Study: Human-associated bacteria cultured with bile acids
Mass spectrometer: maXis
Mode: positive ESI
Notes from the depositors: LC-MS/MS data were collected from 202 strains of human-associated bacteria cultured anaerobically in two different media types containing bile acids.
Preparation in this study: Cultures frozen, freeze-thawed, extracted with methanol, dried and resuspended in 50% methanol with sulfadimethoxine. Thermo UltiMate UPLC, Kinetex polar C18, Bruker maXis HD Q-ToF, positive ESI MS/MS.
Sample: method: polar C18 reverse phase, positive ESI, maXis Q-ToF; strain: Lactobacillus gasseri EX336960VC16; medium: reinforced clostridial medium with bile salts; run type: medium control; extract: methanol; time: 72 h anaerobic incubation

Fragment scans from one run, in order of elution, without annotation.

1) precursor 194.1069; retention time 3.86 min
<mz>135.029 107.032 136.031 80.982 82.046 110.008 150.095 115.034 174.866 98.040 99.970 168.993 97.973 120.066 137.116 188.102</mz>
<intensity>100 91 12 9 8 8 8 8 7 7 6 6 6 6 6 5</intensity>

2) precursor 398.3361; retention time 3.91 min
<mz>398.337 208.903 189.072 356.927 136.902 178.880 151.026 242.963 295.878 167.015 224.091 174.084 217.882 225.038 143.993 379.140 97.970 309.915 336.821 356.907 396.316 272.974</mz>
<intensity>100 12 11 11 10 10 10 10 9 9 9 9 9 9 8 8 8 8 8 7 7 7</intensity>

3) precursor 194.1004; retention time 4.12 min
<mz>135.028 107.032 136.030 148.025 109.060 176.040 152.066 96.907 144.068 151.110 177.085 95.032 105.050 137.168</mz>
<intensity>100 35 11 7 6 6 6 6 5 5 5 4 4 3</intensity>

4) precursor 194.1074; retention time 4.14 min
<mz>135.030 107.031 136.031 84.943 169.117 105.051 166.055 111.931 171.032 124.094 82.040 154.056 170.954 133.051 186.924 94.998 136.911 150.902 125.022 133.967 146.042</mz>
<intensity>100 40 12 12 9 8 7 7 7 6 6 6 5 5 5 4 4 4 4 4 3</intensity>

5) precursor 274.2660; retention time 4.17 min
<mz>274.268 106.069 256.255 99.970 124.071 228.918 213.005 102.073 110.020 250.933 84.941 158.915 241.156 254.894 170.048 118.977 188.055 218.880 214.904 84.062 215.054 192.931</mz>
<intensity>100 20 20 11 10 10 8 7 7 7 7 7 7 6 6 6 5 5 5 5 5 5</intensity>

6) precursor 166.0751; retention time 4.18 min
<mz>84.940 120.063 103.040 151.075 164.135 142.970 105.052 137.045 121.056 140.971 130.918 157.009 125.973 124.071</mz>
<intensity>100 18 12 8 8 8 6 6 6 6 6 6 5 4</intensity>

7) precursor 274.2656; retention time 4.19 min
<mz>274.266 88.057 256.256 106.069 102.074 230.240 257.260 99.967 214.910 212.229 81.051 253.128 207.928 152.879 107.072 207.999 113.035 132.048 132.911 118.914 90.062</mz>
<intensity>100 20 20 15 4 4 3 2 1 1 1 1 1 1 1 1 1 1 1 1 1</intensity>

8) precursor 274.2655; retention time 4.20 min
<mz>274.266 88.057 256.254 106.068 102.075 230.239 257.261 85.083 212.225 107.072 84.939</mz>
<intensity>100 27 19 14 6 3 3 2 2 1 1</intensity>

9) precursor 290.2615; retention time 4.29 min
<mz>242.239 290.259 88.057 243.239 185.915 130.877 215.179 85.081 160.908 168.933 214.897 110.052 272.240 224.145 266.900 205.093 229.225 261.064 102.953 247.049 95.069 231.061</mz>
<intensity>100 42 25 22 11 10 10 10 9 8 8 8 8 8 8 7 7 7 7 7 6 6</intensity>

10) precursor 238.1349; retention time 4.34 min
<mz>178.110 136.098 119.069 121.073 179.109 135.091 197.918 236.112 84.060 106.047 137.102 108.060 82.045 130.912 155.071 150.107 84.940 131.032 83.051 109.050 148.060 152.999</mz>
<intensity>100 27 17 16 14 10 7 6 5 5 5 5 4 4 4 4 4 4 4 4 4 4</intensity>

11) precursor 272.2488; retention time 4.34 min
<mz>254.240 106.067 256.250 100.060 88.056 255.241 107.066 206.912 84.939 125.078 230.237 211.118 153.887 114.901 88.931 252.063 144.943 237.089 247.012 82.927 270.304 117.980</mz>
<intensity>100 35 25 23 22 20 8 8 7 7 7 6 6 6 6 6 5 5 5 5 5 5</intensity>

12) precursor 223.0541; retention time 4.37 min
<mz>209.000 207.021 190.990 92.033 153.007 209.036 170.914 111.060 207.932 110.077 158.037 196.961 210.010 210.971 151.025 207.967 136.059</mz>
<intensity>100 97 40 38 31 30 29 28 28 27 25 25 24 24 20 19 14</intensity>

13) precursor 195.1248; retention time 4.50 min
<mz>135.028 107.032 98.042 136.032 151.038 152.128 156.947 165.055 150.109 172.963 95.067 162.904 91.037 96.977 106.964 113.923 109.046 141.952 94.881</mz>
<intensity>100 65 15 14 10 10 10 10 8 8 8 8 7 7 7 7 7 6 5</intensity>

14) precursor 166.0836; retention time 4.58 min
<mz>84.940 124.070 93.049 103.037 123.070 120.065 121.061 108.053 97.973 143.979 91.036 149.091 120.024 160.995 112.981 108.028 126.075 160.077</mz>
<intensity>100 13 12 9 8 8 7 7 7 7 6 5 5 5 5 5 5 4</intensity>

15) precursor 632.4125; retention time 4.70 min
<mz>355.257 356.260 465.249 431.273 373.267 447.239 466.251 483.259 337.250 374.274 448.241 357.267 410.755 428.259 432.273</mz>
<intensity>100 27 26 23 20 18 8 6 6 6 5 4 4 3 3</intensity>

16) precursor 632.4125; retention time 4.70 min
<mz>355.257 356.261 465.249 373.268 431.273 447.238 374.272 466.251 448.244 483.261 432.278 357.263 245.143 337.244 428.266</mz>
<intensity>100 26 25 21 17 16 7 6 6 5 5 4 4 3 3</intensity>

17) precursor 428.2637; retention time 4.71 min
<mz>355.257 356.259 373.269 245.145 357.264 411.218 199.137 213.151</mz>
<intensity>100 24 6 5 4 4 3 3</intensity>

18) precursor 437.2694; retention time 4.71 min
<mz>355.257 409.175 434.286 427.183 356.261 407.157 107.067 335.145 147.103 193.075 161.121 215.172 391.155 426.201 245.075 288.209 297.089 429.199 315.103 337.243 141.074 219.857</mz>
<intensity>100 47 29 28 28 17 11 10 9 9 9 8 8 8 7 7 7 6 6 6 5 5</intensity>

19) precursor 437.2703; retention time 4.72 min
<mz>355.257 434.282 409.180 356.260 410.187 427.182 425.191 133.084 245.145 429.229 213.150 83.069 173.116 345.169 321.098 107.068 406.154 262.068 423.319 408.155 240.171 250.183</mz>
<intensity>100 48 43 40 34 21 16 15 14 13 12 11 11 10 9 8 8 8 8 8 7 7</intensity>

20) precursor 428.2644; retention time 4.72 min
<mz>355.257 356.259 357.263 245.146 411.218 373.270 213.154</mz>
<intensity>100 28 6 5 4 4 3</intensity>

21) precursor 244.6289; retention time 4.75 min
<mz>224.113 233.120 215.108 206.102 197.095 170.066 107.068 81.050 105.052 183.073 95.067 242.127 190.082 169.056 196.081 93.052 145.085 177.073 159.103 161.061 133.085 203.048</mz>
<intensity>100 33 31 28 19 17 16 14 13 13 11 10 9 9 9 9 8 7 6 6 6 5</intensity>

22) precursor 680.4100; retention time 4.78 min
<mz>355.258 373.269 356.258 465.242 428.270 374.274 429.277 633.879 466.259 227.168 391.286 410.252 419.278 410.761 623.904 337.249 431.266 623.411 633.418 437.273 651.386 670.924</mz>
<intensity>100 52 40 25 15 13 12 11 11 10 9 9 8 7 7 7 7 7 7 6 6 6</intensity>

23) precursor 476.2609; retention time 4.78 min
<mz>355.257 465.253 447.240 432.275 356.261 373.265 433.284 466.254 448.246 431.282 357.260 451.283 401.745 456.743 245.145 254.192 273.103 341.162 245.180 396.245 410.692 451.223</mz>
<intensity>100 80 58 33 28 18 15 14 13 11 9 8 8 6 6 6 6 6 5 5 5 5</intensity>

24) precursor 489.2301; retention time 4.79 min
<mz>465.246 447.236 431.271 453.261 433.235 448.239 483.263 429.224 438.230 466.235 82.924 80.929 456.246 432.268 185.120 355.254 350.681 240.031 393.195 85.047 119.068 83.041</mz>
<intensity>100 93 67 61 46 30 26 23 19 18 16 15 14 13 13 13 11 11 10 9 9 9</intensity>

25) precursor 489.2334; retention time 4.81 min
<mz>465.250 431.272 447.242 453.252 433.238 454.254 411.215 355.254 429.239 213.155 80.928 82.925 215.167 337.238 220.924 447.758 466.246 434.237 455.263 319.251 489.233 338.252</mz>
<intensity>100 67 56 45 35 23 21 21 19 16 15 14 13 13 12 12 12 11 11 11 11 10</intensity>

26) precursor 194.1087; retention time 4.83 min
<mz>135.029 107.031 136.033 86.046 194.106 77.017 131.935 108.060 93.050</mz>
<intensity>100 52 14 13 10 8 8 8 7</intensity>

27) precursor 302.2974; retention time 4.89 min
<mz>302.298 284.284 106.070 84.942 200.993 285.291 202.890 252.985 206.106 160.914 88.056 89.060 140.900 209.129 102.069 222.842 223.048 184.906 202.844 84.061 219.943 286.883</mz>
<intensity>100 32 19 15 13 9 9 9 8 8 8 8 7 7 7 6 6 6 6 6 6 6</intensity>

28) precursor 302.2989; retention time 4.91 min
<mz>302.298 106.068 284.284 102.074 285.292 240.257 85.082 202.956 270.081 280.104 258.268 88.056 222.812 258.118 86.041 148.868 81.051 84.940 220.907 282.127 179.992 242.851</mz>
<intensity>100 27 22 14 10 10 4 4 4 4 4 3 3 3 3 3 2 2 2 2 2 2</intensity>

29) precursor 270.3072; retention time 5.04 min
<mz>186.208 270.308 178.995 84.074 120.942 102.112 167.980 91.036 227.045 254.241 268.286 114.110 156.008 82.924 129.083 134.908 184.189</mz>
<intensity>100 94 12 11 10 10 9 8 8 8 8 7 7 7 7 6 5</intensity>

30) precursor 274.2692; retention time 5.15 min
<mz>274.267 220.020 117.057 215.090 214.947 256.256 96.069 99.968 136.064 158.888 254.239 170.943 186.122 231.969 187.910 145.060 203.047 259.109</mz>
<intensity>100 14 13 11 11 10 10 10 9 9 9 9 9 9 9 8 6 5</intensity>

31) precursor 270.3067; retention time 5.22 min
<mz>270.307 186.208 205.943 102.111 262.904 157.023 111.067 133.927 218.070 98.958 212.865 247.920 81.054 251.153 255.239 174.891 259.080 131.068 254.231 151.088</mz>
<intensity>100 18 11 6 6 6 6 6 5 5 4 4 4 4 4 4 4 4 4 4</intensity>

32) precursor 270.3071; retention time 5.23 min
<mz>270.307 186.208 187.213 184.198 102.111 254.234 84.941 206.068 85.081 172.909 107.070 98.043 260.917 109.088 194.962 100.914 224.899 88.059 185.198 203.085 210.889 176.044</mz>
<intensity>100 22 7 7 6 3 3 3 2 2 2 2 2 2 2 2 2 2 2 2 1 1</intensity>

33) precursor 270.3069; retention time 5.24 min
<mz>270.307 186.210 102.111 187.209 184.193 160.908 211.159 158.913 189.011 185.199 186.175 193.036</mz>
<intensity>100 27 3 2 2 2 1 1 1 1 1 1</intensity>

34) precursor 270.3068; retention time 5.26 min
<mz>270.307 186.210 102.108 187.212 184.193 114.110 188.968 229.089 93.053 140.958 203.014 142.963 104.118 86.042 149.080 136.909 184.879 214.246 216.956</mz>
<intensity>100 17 4 4 3 1 1 1 1 1 1 1 1 1 1 1 1 1 1</intensity>

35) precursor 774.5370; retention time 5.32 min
<mz>437.191 438.206 654.874 439.194 536.831 438.135 436.815 537.772 629.329 158.948 658.745 362.925 499.039 440.887 658.955 754.445 648.816 741.804 341.856 288.918 346.917 466.749</mz>
<intensity>100 13 12 11 8 8 8 7 7 7 7 6 6 6 6 6 6 6 6 5 5 5</intensity>

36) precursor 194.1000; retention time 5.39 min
<mz>135.029 107.032 98.041 77.020 100.058 80.030 136.926 136.999 128.031 136.029 149.976 177.901 97.969 135.075 159.980 125.969</mz>
<intensity>100 67 14 7 7 7 6 6 6 6 6 6 5 5 5 3</intensity>

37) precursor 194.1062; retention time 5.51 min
<mz>135.030 107.031 136.031 98.041 194.103 77.019 119.010 136.083 82.005 107.076 125.012 149.042</mz>
<intensity>100 73 13 11 10 8 7 7 5 3 3 3</intensity>

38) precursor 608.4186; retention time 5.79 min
<mz>357.273 358.275 449.253 431.240 467.262 432.245 339.261 450.253 608.417 412.272 403.763 275.190 403.263 261.176</mz>
<intensity>100 29 24 15 10 7 7 4 4 4 3 3 3 3</intensity>

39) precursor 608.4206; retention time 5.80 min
<mz>357.273 358.275 449.255 467.265 431.243 432.248 450.256 468.273 412.262 339.261 321.249 359.284 247.157 421.277 195.126 403.269</mz>
<intensity>100 29 19 17 14 11 8 6 6 5 5 5 4 3 3 3</intensity>

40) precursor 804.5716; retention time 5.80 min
<mz>415.278 416.281 433.288 357.273 608.419 434.295</mz>
<intensity>100 20 15 4 3 3</intensity>

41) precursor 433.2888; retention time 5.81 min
<mz>431.244 357.275 413.232 395.220 358.280 414.234 275.193 247.160 133.087 396.218 215.171 163.135 431.326 147.104 261.173 221.145 149.119 121.086 187.136 135.103 107.069 159.098</mz>
<intensity>100 68 46 32 30 14 12 11 8 8 7 7 7 6 6 6 5 5 5 5 5 5</intensity>

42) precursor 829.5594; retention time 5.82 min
<mz>437.261 437.189 438.264 415.279 438.196 829.561 439.267 455.267</mz>
<intensity>100 27 25 10 9 8 5 5</intensity>

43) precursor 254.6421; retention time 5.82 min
<mz>225.122 81.049 216.114 234.130 177.073 207.111 93.051 178.082 171.071 91.036 154.050 150.048 197.089 239.089 147.105 157.054 77.019 119.067 166.066 175.073 239.164 136.103</mz>
<intensity>100 50 33 28 26 25 24 21 20 17 17 16 16 16 14 13 13 12 12 11 11 11</intensity>

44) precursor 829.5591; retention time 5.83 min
<mz>437.259 438.263 437.190 415.278 829.559 438.193 439.273 455.269 357.278</mz>
<intensity>100 32 29 12 8 5 5 4 4</intensity>

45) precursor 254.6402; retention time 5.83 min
<mz>225.122 234.128 83.065 109.083 177.073 207.111 168.064 204.096 178.082 169.079 137.047 170.064 151.052 161.116 107.067 171.072 235.090 175.070 166.988 169.058 91.033 253.102</mz>
<intensity>100 47 34 28 26 21 20 20 18 18 18 17 15 15 15 14 12 12 11 11 11 10</intensity>

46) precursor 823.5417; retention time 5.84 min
<mz>823.545 437.261 449.247 431.254 467.267 437.197 415.277 450.257 627.900 600.871 432.240 413.233 468.273 619.409 438.268 609.383 628.926 547.240 363.247 455.275 357.270 323.156</mz>
<intensity>100 67 36 32 27 24 15 11 11 11 11 10 9 9 7 7 6 6 6 6 5 5</intensity>

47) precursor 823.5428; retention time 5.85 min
<mz>823.546 437.263 449.252 431.242 467.264 437.192 627.394 415.279 416.277 432.259 357.276 609.396 450.261 438.263 627.878 618.386 133.048 808.629 377.242 629.384 413.231 140.052</mz>
<intensity>100 72 46 37 35 27 20 15 13 11 10 9 7 6 6 5 5 5 4 4 4 4</intensity>

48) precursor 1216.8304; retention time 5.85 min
<mz>823.542 824.545 829.560 437.261 830.564 825.550 438.261</mz>
<intensity>100 50 45 19 14 14 5</intensity>

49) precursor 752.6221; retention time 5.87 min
<mz>415.276 360.317 416.279 433.292 434.296 209.072 357.273 417.284 425.689 467.153 339.264 409.162 707.811 321.266 588.332 361.324 365.223 344.073</mz>
<intensity>100 26 22 15 8 6 5 5 5 5 4 4 4 4 4 3 3 3</intensity>

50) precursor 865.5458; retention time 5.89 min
<mz>473.239 474.242 475.236 437.261 80.928 82.925 505.253 357.277 750.873 476.232 216.913 358.278 627.898 760.383 467.488 118.850 168.095 437.207 843.005 455.278 541.225 829.553</mz>
<intensity>100 73 58 44 30 19 17 11 11 10 8 8 8 8 7 7 7 7 7 7 6 6</intensity>

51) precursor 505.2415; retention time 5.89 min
<mz>437.255 438.263 431.247 449.249 189.151 467.277 415.286 89.054 147.105 142.075 291.139 424.170 488.308 503.310 283.790 416.276 173.113 185.879 359.124 429.201 433.263 463.213</mz>
<intensity>100 41 23 21 17 17 13 12 12 10 10 10 10 9 8 8 7 7 7 7 6 6</intensity>

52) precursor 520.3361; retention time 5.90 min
<mz>449.254 431.242 184.059 450.258 467.262 104.088 86.077 468.264 477.253 395.215 185.058 127.029 451.264 337.278 432.266 432.238 469.272 294.134 437.257 124.982 443.251 476.255</mz>
<intensity>100 87 84 34 30 28 23 18 15 14 14 11 11 10 9 9 9 8 8 8 7 7</intensity>

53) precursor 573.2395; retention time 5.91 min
<mz>437.262 438.256 505.244 573.236 215.165 528.430 326.207 166.923 431.255 471.214 571.219 438.173 449.261 437.155 506.257 509.228 301.094 559.143 416.287 521.233 542.238 438.444</mz>
<intensity>100 34 17 14 8 8 7 7 7 6 6 6 6 5 5 5 5 5 5 5 5 5</intensity>

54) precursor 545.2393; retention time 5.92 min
<mz>499.233 517.240 471.242 481.082 409.107 489.245 450.252 301.066 415.272 467.264 167.061 519.249 185.064 465.218 453.221 421.200 338.262 429.202 500.245 194.926 518.249 184.059</mz>
<intensity>100 28 27 17 15 14 10 10 10 10 10 10 9 9 9 9 8 8 8 8 8 7</intensity>

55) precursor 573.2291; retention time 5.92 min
<mz>437.263 438.266 431.237 415.253 439.266 308.119 506.253 158.952 415.295 478.293 121.046 554.218 519.200 302.103 449.251 416.277 233.072 433.280 438.170 556.368 495.218 131.106</mz>
<intensity>100 19 15 14 12 11 10 9 9 8 8 7 7 7 7 6 6 6 6 6 5 5</intensity>

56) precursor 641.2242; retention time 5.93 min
<mz>437.259 438.267 506.253 573.237 90.959 570.218 505.243 133.069 575.232 380.957 280.179 303.145 304.063 411.044 208.945 262.925 593.176 250.180 530.881 579.196 386.182 479.927</mz>
<intensity>100 23 21 17 16 15 14 13 13 11 10 9 9 8 8 8 8 8 8 8 7 7</intensity>

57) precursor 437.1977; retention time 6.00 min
<mz>166.930 318.979 185.120 316.851 162.060 259.078 297.025 317.144 351.149 149.115 435.167 416.178</mz>
<intensity>100 69 67 67 61 61 61 61 61 51 49 47</intensity>

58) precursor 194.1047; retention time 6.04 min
<mz>135.030 107.031 136.030 83.054 108.052 194.105 169.121 146.080 101.927 135.174</mz>
<intensity>100 68 14 11 11 9 9 9 5 5</intensity>

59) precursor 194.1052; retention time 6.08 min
<mz>135.029 107.032 136.030 89.021 84.940 108.035 122.004 184.068 98.039 125.053 139.092 107.071 154.057 120.063 194.108 109.055 140.936</mz>
<intensity>100 66 12 8 7 6 6 6 6 6 6 6 5 5 5 4 4</intensity>

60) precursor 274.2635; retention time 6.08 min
<mz>274.264 122.079 256.257 210.907 133.003 99.972 244.100 115.993 84.945 106.069 102.074 187.969 211.058 148.028 95.068 272.302 213.845 257.257 88.060</mz>
<intensity>100 14 13 12 12 11 11 11 10 9 9 9 9 9 8 8 6 6 5</intensity>

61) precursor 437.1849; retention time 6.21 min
<mz>437.189 149.114 128.937 238.104 239.067 163.142 353.147 393.244 218.905 234.913 319.790 159.068 237.020 186.899</mz>
<intensity>100 13 11 10 9 7 7 7 7 7 6 6 6 6</intensity>

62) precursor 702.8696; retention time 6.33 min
<mz>226.939 158.951 356.884 216.911 311.279 437.189 565.135 558.277 162.931 582.995 206.901 362.851 542.845 264.917 304.952 566.969 568.818 533.756 90.956 362.917 200.936 294.840</mz>
<intensity>100 50 16 15 14 13 12 11 11 11 11 10 10 10 10 10 10 10 9 9 9 9</intensity>

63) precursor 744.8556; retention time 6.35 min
<mz>200.940 336.921 158.949 404.916 201.942 311.934 226.940 514.827 481.249 294.211 503.082 376.896 408.924 482.924 317.203 544.343 302.898 445.228 268.855 298.867 337.224 558.010</mz>
<intensity>100 35 17 17 16 16 14 14 12 12 11 11 11 10 10 10 9 9 9 9 9 9</intensity>
